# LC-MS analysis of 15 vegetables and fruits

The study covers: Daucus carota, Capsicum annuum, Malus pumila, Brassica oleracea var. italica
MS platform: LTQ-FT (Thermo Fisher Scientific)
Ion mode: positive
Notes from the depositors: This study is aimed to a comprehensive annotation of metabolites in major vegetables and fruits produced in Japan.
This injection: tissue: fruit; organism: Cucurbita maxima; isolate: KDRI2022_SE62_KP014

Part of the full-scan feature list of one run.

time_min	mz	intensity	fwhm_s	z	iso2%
100.19	965.799	7.5e3	33	-	-
100.19	1086.342	5.9e3	69	-	-
100.27	967.415	1.2e4	55	-	-
100.27	498.287	6.5e3	24	-	-
100.27	500.273	5.2e3	39	-	-
100.27	746.567	4.5e3	25	-	-
100.35	674.481	1.4e4	102	-	-
100.35	1073.320	1.2e4	45	-	-
100.35	1074.304	1.1e4	124	1	-
100.35	702.215	5.2e3	69	-	-
100.41	614.739	2.9e4	306	-	-
100.41	750.202	2.4e4	104	-	-
100.41	671.961	1.9e4	276	-	-
100.41	962.241	1.6e4	145	-	-
100.41	438.378	1.4e4	30	-	-
100.41	642.591	1.2e4	38	-	-
100.41	959.681	1.1e4	27	-	-
100.41	839.162	1.0e4	48	-	-
100.41	508.309	7.6e3	36	-	-
100.41	526.316	6.5e3	42	-	-
100.41	496.346	5.3e3	28	-	-
100.50	951.843	5.0e4	25	1	-
100.50	609.272	3.7e4	14	-	-
100.50	677.020	3.4e4	338	-	-
100.50	675.748	2.8e4	210	-	-
100.50	345.282	2.5e4	63	-	-
100.50	1251.155	2.4e4	17	-	-
100.50	657.569	2.3e4	17	-	-
100.50	843.093	2.2e4	71	-	-
100.50	747.085	2.0e4	304	-	-
100.50	602.425	2.0e4	14	-	-
100.50	669.607	1.5e4	36	-	-
100.50	638.215	1.3e4	35	1	-
100.50	628.204	1.1e4	40	-	-
100.50	1072.309	9.7e3	45	-	-
100.50	1124.106	9.3e3	36	-	-
100.50	484.399	8.5e3	84	-	-
100.50	700.212	7.9e3	28	-	-
100.50	558.310	6.9e3	44	-	-
100.50	372.330	5.9e3	32	-	-
